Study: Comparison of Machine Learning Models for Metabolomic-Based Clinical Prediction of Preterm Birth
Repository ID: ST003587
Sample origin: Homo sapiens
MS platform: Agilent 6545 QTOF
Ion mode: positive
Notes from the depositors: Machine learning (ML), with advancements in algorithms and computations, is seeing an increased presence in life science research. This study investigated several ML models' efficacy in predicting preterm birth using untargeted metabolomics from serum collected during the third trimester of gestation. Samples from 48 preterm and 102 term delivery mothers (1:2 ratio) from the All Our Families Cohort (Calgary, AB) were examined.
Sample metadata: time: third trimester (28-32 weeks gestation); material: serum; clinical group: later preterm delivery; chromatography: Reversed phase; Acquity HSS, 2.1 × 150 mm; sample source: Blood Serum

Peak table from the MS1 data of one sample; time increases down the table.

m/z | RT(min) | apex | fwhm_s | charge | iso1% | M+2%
299.197 | 11.26 | 8.8e2 | 4 | - | - | -
373.233 | 11.27 | 1.4e3 | 4 | - | - | -
669.955 | 11.27 | 7.3e2 | 11 | - | - | -
349.176 | 11.28 | 1.3e3 | 3 | 1 | 24 | -
277.214 | 11.28 | 6.3e2 | 5 | - | - | -
672.934 | 11.29 | 8.4e2 | 13 | - | - | -
391.186 | 11.29 | 7.2e2 | 4 | - | - | -
672.432 | 11.31 | 1.1e3 | 13 | 1 | 35 | -
211.111 | 11.31 | 6.1e2 | 3 | - | - | -
439.187 | 11.32 | 1.4e3 | 4 | - | - | -
509.307 | 11.34 | 1.3e3 | 7 | 1 | 28 | -
553.383 | 11.35 | 9.7e2 | 12 | - | - | -
361.176 | 11.36 | 1.3e3 | 4 | 1 | 29 | -
460.801 | 11.36 | 1.3e3 | 11 | 2 | 30 | -
555.359 | 11.36 | 2.8e3 | 13 | 2 | 66 | -
457.822 | 11.36 | 1.1e3 | 12 | 2 | 45 | -
460.299 | 11.38 | 2.5e3 | 12 | - | - | -
118.122 | 11.38 | 8.8e2 | 138 | - | - | -
647.941 | 11.38 | 8.4e2 | 12 | 2 | 67 | -
552.882 | 11.40 | 1.5e3 | 13 | - | - | -
707.489 | 11.40 | 8.2e2 | 11 | 1 | 40 | -
650.420 | 11.41 | 1.4e3 | 14 | 2 | 71 | -
693.473 | 11.41 | 6.9e2 | 6 | 1 | 35 | -
649.447 | 11.43 | 1.1e3 | 6 | - | - | -
313.212 | 11.45 | 2.8e3 | 4 | 1 | 25 | -
479.259 | 11.45 | 1.3e3 | 4 | 1 | 29 | -
524.369 | 11.45 | 9.6e2 | 8 | 1 | 29 | -
336.288 | 11.45 | 7.2e2 | 4 | - | - | -
605.422 | 11.46 | 1.4e3 | 6 | - | - | -
327.228 | 11.46 | 1.1e3 | 4 | - | - | -
533.848 | 11.48 | 1.4e3 | 13 | - | - | -
600.465 | 11.48 | 6.6e2 | 6 | - | - | -
723.427 | 11.48 | 6.4e2 | 3 | 1 | 45 | -
530.868 | 11.49 | 1.2e3 | 14 | 2 | 69 | -
625.928 | 11.49 | 8.9e2 | 13 | - | - | -
533.346 | 11.49 | 2.4e3 | 13 | - | - | -
628.406 | 11.49 | 1.7e3 | 13 | - | - | -
561.395 | 11.50 | 1.5e3 | 6 | 1 | 34 | -
315.228 | 11.52 | 9.8e2 | 9 | - | - | -
556.440 | 11.52 | 7.0e2 | 6 | - | - | -
438.286 | 11.52 | 1.4e3 | 12 | 2 | 44 | -
512.413 | 11.52 | 6.7e2 | 6 | - | - | -
435.808 | 11.53 | 6.9e2 | 10 | 2 | 47 | -
517.369 | 11.54 | 1.4e3 | 6 | 1 | 33 | -
628.908 | 11.54 | 1.0e3 | 14 | - | - | -
233.189 | 11.56 | 6.1e2 | 3 | - | - | -
473.343 | 11.58 | 1.2e3 | 7 | - | - | -
429.317 | 11.59 | 1.1e3 | 6 | 1 | 31 | -
604.417 | 11.60 | 6.2e2 | 13 | - | - | -
512.502 | 11.61 | 1.7e3 | 7 | 1 | 37 | -
603.915 | 11.63 | 8.8e2 | 13 | - | - | -
606.894 | 11.64 | 1.0e3 | 13 | 2 | 50 | -
511.333 | 11.65 | 2.1e3 | 13 | 2 | 48 | -
606.393 | 11.65 | 1.5e3 | 14 | - | - | -
508.855 | 11.65 | 1.2e3 | 11 | - | - | -
331.223 | 11.66 | 1.1e3 | 4 | - | - | -
448.288 | 11.67 | 8.8e2 | 4 | - | - | -
311.218 | 11.70 | 8.2e2 | 4 | - | - | -
493.275 | 11.73 | 1.3e3 | 3 | 1 | 30 | -
679.440 | 11.73 | 6.3e2 | 13 | - | - | -
429.316 | 11.76 | 6.5e2 | 4 | - | - | -
338.303 | 11.76 | 6.2e2 | 4 | - | - | -
315.228 | 11.77 | 3.6e3 | 4 | 1 | 19 | -
297.239 | 11.77 | 1.8e3 | 4 | - | - | -
341.265 | 11.77 | 1.2e3 | 4 | - | - | -
385.290 | 11.77 | 8.2e2 | 4 | - | - | -
486.842 | 11.77 | 6.4e2 | 13 | - | - | -
489.320 | 11.78 | 1.3e3 | 12 | - | - | -
584.882 | 11.78 | 8.6e2 | 13 | - | - | -
199.169 | 11.79 | 2.6e3 | 4 | - | - | -
581.902 | 11.79 | 7.8e2 | 14 | - | - | -
111.116 | 11.79 | 1.9e3 | 3 | - | - | -
584.380 | 11.80 | 1.3e3 | 13 | - | - | -
332.278 | 11.80 | 1.6e3 | 6 | - | - | -
489.822 | 11.81 | 6.9e2 | 13 | - | - | -
336.310 | 11.84 | 7.8e2 | 4 | - | - | -
313.234 | 11.85 | 9.5e2 | 4 | - | - | -
562.367 | 11.89 | 1.2e3 | 11 | 1 | 29 | -
657.427 | 11.89 | 6.5e2 | 13 | - | - | -
335.150 | 11.93 | 1.4e3 | 3 | - | - | -
496.361 | 11.93 | 9.4e2 | 3 | 1 | 42 | -
473.285 | 11.95 | 1.9e3 | 4 | 1 | 26 | -
466.533 | 11.95 | 1.8e3 | 6 | 1 | 35 | -
103.955 | 11.96 | 1.8e3 | 91 | - | - | -
559.889 | 11.96 | 8.1e2 | 12 | 2 | 64 | -
562.869 | 11.96 | 7.1e2 | 13 | - | - | -
355.280 | 12.00 | 1.2e3 | 9 | 1 | 25 | -
663.463 | 12.00 | 8.7e2 | 7 | - | - | -
467.307 | 12.00 | 8.3e2 | 10 | 2 | 57 | -
311.254 | 12.00 | 1.8e3 | 8 | 1 | 22 | -
146.980 | 12.01 | 3.1e3 | 91 | - | - | -
635.414 | 12.01 | 6.2e2 | 16 | - | - | -
540.533 | 12.02 | 2.8e3 | 6 | 1 | 32 | -
619.437 | 12.03 | 1.1e3 | 7 | 1 | 37 | -
509.379 | 12.03 | 8.7e2 | 3 | - | - | -
751.457 | 12.03 | 6.9e2 | 2 | - | - | -
432.330 | 12.04 | 9.6e2 | 3 | 1 | 35 | -
140.067 | 12.04 | 8.5e2 | 5 | - | - | -
489.353 | 12.04 | 7.8e2 | 4 | - | - | -
415.303 | 12.04 | 7.7e2 | 3 | - | - | -
614.481 | 12.04 | 7.6e2 | 7 | 1 | 44 | -
226.950 | 12.05 | 1.2e3 | 3 | - | - | -
527.254 | 12.05 | 8.5e2 | 2 | - | - | -
90.976 | 12.05 | 6.8e2 | 3 | - | - | -
575.411 | 12.06 | 1.3e3 | 7 | 1 | 34 | -
326.161 | 12.06 | 8.6e2 | 4 | - | - | -
537.338 | 12.06 | 8.7e2 | 4 | 1 | 33 | -
795.484 | 12.06 | 7.5e2 | 4 | 1 | 38 | -
507.291 | 12.07 | 2.3e3 | 4 | - | - | -
485.110 | 12.07 | 2.3e3 | 3 | 1 | 44 | 26
508.186 | 12.08 | 1.3e3 | 4 | 1 | 38 | 25
531.383 | 12.08 | 1.4e3 | 7 | - | - | -
570.455 | 12.08 | 7.4e2 | 8 | - | - | -
526.429 | 12.09 | 8.4e2 | 7 | - | - | -
508.294 | 12.09 | 6.2e2 | 4 | - | - | -
540.354 | 12.10 | 8.0e2 | 14 | 2 | 64 | -
530.367 | 12.10 | 1.5e3 | 4 | - | - | -
487.358 | 12.12 | 1.1e3 | 8 | 1 | 32 | -
105.953 | 12.13 | 7.9e2 | 80 | - | - | -
378.356 | 12.15 | 6.1e2 | 8 | - | - | -
399.306 | 12.16 | 7.1e2 | 7 | - | - | -
124.087 | 12.16 | 1.3e3 | 25 | - | - | -
443.332 | 12.18 | 1.2e3 | 8 | - | - | -
518.341 | 12.19 | 6.8e2 | 9 | - | - | -
329.246 | 12.21 | 2.0e3 | 3 | 1 | 25 | -
123.091 | 12.21 | 1.3e3 | 269 | - | - | -
373.210 | 12.23 | 1.4e3 | 5 | - | - | -
433.254 | 12.24 | 1.2e3 | 3 | - | - | -
379.137 | 12.26 | 7.0e2 | 4 | - | - | -
311.150 | 12.26 | 1.6e3 | 6 | 1 | 22 | 40
357.238 | 12.30 | 6.4e2 | 5 | - | - | -
467.275 | 12.31 | 6.7e2 | 5 | - | - | -
490.351 | 12.32 | 3.2e3 | 4 | 1 | 26 | -
114.956 | 12.33 | 6.4e2 | 7 | - | - | -
832.575 | 12.34 | 7.5e2 | 3 | 1 | 46 | -
809.500 | 12.35 | 1.6e3 | 3 | 1 | 38 | -
520.579 | 12.35 | 8.9e2 | 11 | - | - | -
508.579 | 12.35 | 7.6e2 | 9 | - | - | -
417.196 | 12.36 | 7.2e2 | 3 | - | - | -
305.247 | 12.37 | 3.2e3 | 4 | 1 | 22 | -
349.210 | 12.37 | 1.4e3 | 3 | - | - | -
140.067 | 12.37 | 8.7e2 | 4 | - | - | -
365.160 | 12.38 | 8.5e2 | 5 | - | - | -
429.153 | 12.39 | 1.2e3 | 4 | - | - | -
381.203 | 12.42 | 7.2e2 | 5 | - | - | -
145.954 | 12.42 | 1.4e3 | 5 | - | - | -
143.959 | 12.43 | 2.5e3 | 7 | - | - | -
357.238 | 12.43 | 1.2e3 | 5 | 1 | 22 | -
576.330 | 12.43 | 7.1e2 | 4 | - | - | -
380.314 | 12.43 | 6.4e2 | 4 | - | - | -
99.968 | 12.44 | 1.4e3 | 6 | - | - | -
544.382 | 12.44 | 6.9e2 | 3 | - | - | -
101.965 | 12.44 | 6.5e2 | 6 | - | - | -
98.961 | 12.44 | 3.1e3 | 13 | - | - | -
186.980 | 12.44 | 2.0e3 | 6 | - | - | -
683.364 | 12.44 | 1.9e3 | 3 | 1 | 24 | -
243.883 | 12.44 | 1.4e3 | 5 | - | - | -
139.988 | 12.44 | 1.0e3 | 12 | - | - | -
126.967 | 12.44 | 7.4e2 | 6 | - | - | -
245.879 | 12.44 | 6.0e2 | 11 | - | - | -
115.963 | 12.45 | 7.6e2 | 19 | - | - | -
100.956 | 12.45 | 9.8e2 | 6 | - | - | -
548.393 | 12.47 | 1.0e3 | 3 | 1 | 39 | -
451.301 | 12.48 | 1.1e3 | 3 | - | - | -
568.564 | 12.48 | 8.5e2 | 10 | - | - | -
525.316 | 12.48 | 1.7e3 | 3 | 1 | 26 | -
727.272 | 12.48 | 1.5e3 | 3 | - | - | -
341.159 | 12.49 | 7.3e2 | 7 | - | - | -
463.337 | 12.49 | 2.2e3 | 5 | 1 | 23 | -
489.353 | 12.49 | 1.5e3 | 5 | 1 | 30 | -
140.067 | 12.49 | 1.2e3 | 6 | - | - | -
485.320 | 12.49 | 1.1e3 | 4 | - | - | -
90.976 | 12.49 | 9.5e2 | 4 | - | - | -
559.394 | 12.49 | 9.2e2 | 4 | 1 | 36 | -
513.352 | 12.49 | 9.0e2 | 3 | - | - | -
509.319 | 12.49 | 8.3e2 | 3 | - | - | -
325.210 | 12.49 | 7.0e2 | 3 | - | - | -
511.335 | 12.49 | 6.6e2 | 4 | - | - | -
343.221 | 12.49 | 6.6e2 | 3 | - | - | -
507.363 | 12.49 | 6.1e2 | 5 | - | - | -
557.377 | 12.50 | 1.9e3 | 3 | 1 | 28 | -
405.153 | 12.50 | 1.4e3 | 7 | - | - | -
707.374 | 12.50 | 9.6e2 | 3 | 1 | 35 | 48
281.246 | 12.50 | 9.1e2 | 4 | - | - | -
353.265 | 12.50 | 7.4e2 | 3 | - | - | -
425.134 | 12.50 | 6.2e2 | 3 | - | - | -
487.337 | 12.50 | 1.3e3 | 6 | 1 | 29 | -
437.192 | 12.50 | 1.2e3 | 8 | 1 | 32 | -
561.410 | 12.51 | 1.1e3 | 6 | 1 | 34 | -
509.379 | 12.51 | 4.3e3 | 3 | 1 | 23 | -
531.361 | 12.51 | 1.5e3 | 3 | 1 | 36 | -
303.153 | 12.51 | 9.5e2 | 8 | - | - | -
640.343 | 12.52 | 8.9e2 | 3 | 1 | 44 | -
381.203 | 12.54 | 1.4e3 | 4 | - | - | -
477.354 | 12.58 | 6.6e2 | 4 | - | - | -
99.968 | 12.58 | 1.3e3 | 25 | - | - | -
186.980 | 12.60 | 2.0e3 | 17 | - | - | -
140.995 | 12.61 | 1.1e3 | 17 | - | - | -
143.959 | 12.61 | 2.5e3 | 24 | - | - | -
548.611 | 12.61 | 7.4e2 | 13 | - | - | -
284.910 | 12.63 | 1.0e3 | 23 | - | - | -
126.967 | 12.63 | 8.9e2 | 11 | - | - | -
447.269 | 12.64 | 7.4e2 | 4 | - | - | -
245.879 | 12.64 | 6.9e2 | 19 | - | - | -
536.611 | 12.65 | 7.0e2 | 10 | - | - | -
243.883 | 12.65 | 1.5e3 | 10 | - | - | -
487.338 | 12.74 | 6.4e2 | 3 | - | - | -
363.181 | 12.74 | 3.3e3 | 3 | 1 | 22 | 31
502.351 | 12.74 | 6.9e2 | 3 | - | - | -
574.408 | 12.76 | 7.7e2 | 3 | 1 | 44 | -
535.322 | 12.78 | 1.1e3 | 3 | 1 | 27 | -
558.398 | 12.79 | 1.6e3 | 3 | 1 | 35 | -
502.387 | 12.85 | 1.4e3 | 4 | - | - | -
469.387 | 12.90 | 1.9e3 | 3 | 1 | 29 | -
514.445 | 12.90 | 1.8e3 | 3 | 1 | 31 | -
521.418 | 12.90 | 8.7e2 | 7 | - | - | -
582.205 | 12.95 | 1.8e3 | 2 | 1 | 49 | 28
584.486 | 12.95 | 1.2e3 | 2 | 1 | 36 | -
559.129 | 12.95 | 9.4e2 | 3 | - | - | -
513.351 | 12.96 | 4.3e3 | 3 | 1 | 28 | -
535.333 | 12.96 | 8.8e2 | 4 | - | - | -
605.374 | 12.96 | 8.0e2 | 3 | - | - | -
537.410 | 12.97 | 3.3e3 | 3 | 1 | 26 | -
542.384 | 12.97 | 6.8e2 | 4 | - | - | -
559.393 | 12.97 | 1.7e3 | 3 | 1 | 28 | -
511.335 | 12.97 | 1.0e3 | 5 | 1 | 37 | -
107.966 | 12.97 | 9.1e2 | 60 | - | - | -
541.383 | 12.97 | 8.9e2 | 4 | - | - | -
90.976 | 12.98 | 2.4e3 | 5 | - | - | -
489.353 | 12.98 | 1.9e3 | 4 | 1 | 31 | -
519.306 | 12.98 | 8.7e2 | 3 | - | - | -
226.951 | 12.98 | 3.2e3 | 7 | - | - | -
140.067 | 12.98 | 1.3e3 | 7 | - | - | -
543.398 | 12.98 | 8.0e2 | 5 | - | - | -
675.377 | 12.98 | 6.8e2 | 4 | - | - | -
659.374 | 12.98 | 6.8e2 | 5 | 1 | 40 | -
607.390 | 12.99 | 4.0e3 | 3 | 1 | 25 | -
401.135 | 12.99 | 1.2e3 | 4 | 1 | 34 | -
493.324 | 12.99 | 8.7e2 | 5 | - | - | -
633.467 | 12.99 | 6.8e2 | 5 | - | - | -
586.502 | 13.00 | 1.9e3 | 5 | 1 | 34 | -
515.368 | 13.00 | 1.7e3 | 5 | 1 | 34 | -
437.191 | 13.00 | 1.4e3 | 7 | - | - | -
449.140 | 13.00 | 1.2e3 | 5 | - | - | -
537.350 | 13.00 | 7.4e2 | 4 | - | - | -
158.964 | 13.00 | 2.2e3 | 7 | - | - | -
591.385 | 13.02 | 8.2e2 | 6 | - | - | -
517.384 | 13.02 | 6.9e2 | 5 | - | - | -
461.285 | 13.03 | 2.0e3 | 2 | 1 | 25 | -
395.219 | 13.04 | 4.6e3 | 9 | 1 | 19 | 38
406.328 | 13.06 | 2.9e3 | 8 | - | - | -
146.980 | 13.08 | 2.3e3 | 4 | - | - | -
514.444 | 13.08 | 1.3e3 | 5 | 1 | 37 | -
184.985 | 13.08 | 3.1e3 | 3 | - | - | -
98.961 | 13.08 | 1.3e3 | 4 | - | - | -
143.959 | 13.08 | 1.2e3 | 4 | - | - | -
99.968 | 13.08 | 6.9e2 | 4 | - | - | -
103.955 | 13.09 | 1.2e3 | 4 | - | - | -
407.331 | 13.11 | 7.6e2 | 7 | - | - | -
535.332 | 13.12 | 1.1e3 | 4 | - | - | -
90.976 | 13.12 | 1.5e3 | 5 | - | - | -
243.941 | 13.12 | 9.8e2 | 45 | - | - | -
617.473 | 13.13 | 1.9e3 | 4 | 1 | 35 | 16
639.455 | 13.13 | 9.2e2 | 4 | 1 | 43 | -
427.151 | 13.13 | 9.1e2 | 3 | - | - | -
489.353 | 13.13 | 8.7e2 | 4 | - | - | -
493.325 | 13.13 | 6.2e2 | 4 | - | - | -
535.395 | 13.13 | 3.8e3 | 3 | 1 | 27 | -
475.156 | 13.13 | 6.1e2 | 5 | - | - | -
589.442 | 13.14 | 2.0e3 | 4 | 1 | 36 | 13
557.377 | 13.14 | 1.5e3 | 3 | 1 | 35 | -
611.424 | 13.14 | 7.8e2 | 4 | - | - | -
561.410 | 13.14 | 6.8e2 | 5 | - | - | -
711.406 | 13.14 | 6.5e2 | 5 | 1 | 42 | 49
615.457 | 13.14 | 1.2e3 | 5 | 1 | 38 | -
463.374 | 13.14 | 1.1e3 | 3 | 1 | 27 | -
517.384 | 13.14 | 9.4e2 | 8 | - | - | -
607.390 | 13.15 | 2.6e3 | 3 | 1 | 33 | -
140.068 | 13.15 | 1.3e3 | 7 | - | - | -
675.377 | 13.16 | 6.1e2 | 3 | - | - | -
615.137 | 13.18 | 7.5e2 | 16 | - | - | -
339.181 | 13.19 | 1.5e3 | 9 | 1 | 24 | 51
407.169 | 13.19 | 8.3e2 | 8 | - | - | -
578.402 | 13.21 | 7.2e2 | 3 | - | - | -
642.211 | 13.38 | 9.2e2 | 26 | - | - | -
409.234 | 13.49 | 1.3e3 | 4 | 1 | 23 | 40
483.306 | 13.70 | 1.4e3 | 4 | 1 | 33 | -
365.134 | 13.73 | 1.2e3 | 76 | - | - | -
284.910 | 13.91 | 2.2e3 | 43 | - | - | -
105.953 | 13.96 | 1.0e3 | 86 | - | - | -
286.905 | 13.96 | 8.6e2 | 39 | - | - | -
633.148 | 14.02 | 6.9e2 | 4 | 1 | 54 | -
388.210 | 14.07 | 6.6e2 | 34 | - | - | -
382.223 | 14.09 | 9.4e2 | 5 | - | - | -
617.473 | 14.10 | 3.6e3 | 3 | 1 | 30 | 10
542.476 | 14.10 | 2.1e3 | 4 | 1 | 33 | -
640.549 | 14.10 | 1.8e3 | 4 | - | - | -
341.197 | 14.10 | 8.3e2 | 5 | - | - | -
519.400 | 14.11 | 3.1e3 | 3 | 1 | 22 | -
494.564 | 14.11 | 7.3e2 | 77 | - | - | -
450.211 | 14.11 | 6.8e2 | 5 | - | - | -
460.268 | 14.13 | 1.3e3 | 12 | - | - | -
396.346 | 14.22 | 6.1e2 | 6 | - | - | -
441.403 | 14.23 | 6.5e2 | 6 | - | - | -
712.232 | 14.38 | 7.1e2 | 29 | - | - | -
103.955 | 14.43 | 2.2e3 | 91 | - | - | -
146.980 | 14.43 | 3.7e3 | 95 | - | - | -
124.087 | 14.49 | 9.2e2 | 95 | - | - | -
393.296 | 14.49 | 8.4e2 | 5 | - | - | -
629.232 | 14.56 | 1.0e3 | 4 | 1 | 36 | -
299.138 | 14.58 | 2.8e3 | 6 | 1 | 17 | -
284.114 | 14.58 | 1.7e3 | 5 | - | - | -
607.250 | 14.58 | 8.6e2 | 5 | - | - | -
283.107 | 14.59 | 7.9e2 | 5 | - | - | -
641.188 | 14.61 | 1.5e3 | 6 | 1 | 36 | 36
523.598 | 14.65 | 6.9e2 | 67 | - | - | -
185.988 | 14.71 | 1.3e3 | 15 | - | - | -
338.341 | 14.71 | 2.4e3 | 8 | 1 | 24 | -
87.936 | 14.73 | 1.3e3 | 13 | - | - | -
101.964 | 14.74 | 2.4e3 | 13 | - | - | -
125.972 | 14.74 | 7.7e2 | 12 | - | - | -
111.020 | 14.75 | 1.1e3 | 9 | - | - | -
113.947 | 14.75 | 1.0e3 | 13 | - | - | -
494.809 | 14.75 | 8.4e2 | 10 | - | - | -
102.954 | 14.75 | 7.1e2 | 11 | - | - | -
126.967 | 14.75 | 3.1e3 | 14 | 1 | 13 | 40
85.941 | 14.75 | 3.0e3 | 11 | - | - | -
160.948 | 14.75 | 2.5e3 | 11 | - | - | -
84.945 | 14.75 | 1.4e3 | 15 | - | - | -
92.503 | 14.75 | 1.2e3 | 7 | - | - | -
117.959 | 14.75 | 1.2e3 | 11 | - | - | -
138.980 | 14.75 | 1.1e3 | 9 | - | - | -
78.999 | 14.75 | 9.7e2 | 8 | - | - | -
252.972 | 14.75 | 7.7e2 | 24 | - | - | -
57.934 | 14.75 | 6.8e2 | 12 | - | - | -
147.952 | 14.75 | 6.7e2 | 11 | - | - | -
139.988 | 14.76 | 4.7e3 | 13 | - | - | -
114.956 | 14.76 | 4.3e3 | 12 | - | - | -
141.983 | 14.76 | 1.9e3 | 12 | - | - | -
124.964 | 14.76 | 1.8e3 | 8 | - | - | -
86.941 | 14.76 | 6.3e2 | 13 | - | - | -
70.991 | 14.76 | 4.0e3 | 8 | - | - | -
115.964 | 14.76 | 3.3e3 | 11 | - | - | -
92.006 | 14.76 | 1.2e3 | 8 | - | - | -
162.944 | 14.76 | 9.8e2 | 11 | - | - | -
453.783 | 14.76 | 7.5e2 | 11 | - | - | -
686.199 | 14.77 | 6.7e2 | 15 | - | - | -
75.945 | 14.77 | 6.1e2 | 11 | - | - | -
245.879 | 14.77 | 2.8e3 | 13 | - | - | -
116.952 | 14.77 | 1.8e3 | 12 | - | - | -
71.990 | 14.78 | 7.2e2 | 8 | - | - | -
91.008 | 14.78 | 1.8e3 | 8 | - | - | -
142.991 | 14.78 | 1.7e3 | 15 | - | - | -
684.201 | 14.80 | 1.2e3 | 18 | - | - | -
685.201 | 14.83 | 6.9e2 | 17 | - | - | -
317.267 | 14.85 | 1.3e3 | 10 | - | - | -
614.533 | 14.85 | 1.0e3 | 11 | 1 | 39 | -
281.247 | 14.86 | 3.0e3 | 6 | 1 | 24 | -
299.257 | 14.87 | 8.3e2 | 9 | - | - | -
619.489 | 14.96 | 2.2e3 | 12 | 1 | 32 | -
653.427 | 14.96 | 2.8e3 | 13 | 1 | 41 | 41
226.950 | 15.06 | 9.4e2 | 1 | - | - | -
90.507 | 15.08 | 3.4e3 | 1 | - | - | -
118.122 | 15.46 | 6.1e2 | 7 | - | - | -
118.122 | 15.60 | 6.6e2 | 13 | - | - | -
924.013 | 15.89 | 2.6e3 | 44 | - | - | -
924.013 | 16.59 | 2.7e3 | 42 | - | - | -
118.122 | 16.82 | 6.1e2 | 12 | - | - | -
118.122 | 17.25 | 6.2e2 | 11 | - | - | -
118.122 | 17.93 | 7.5e2 | 22 | - | - | -
924.013 | 18.33 | 2.6e3 | 3 | - | - | -
118.122 | 18.71 | 6.2e2 | 13 | - | - | -
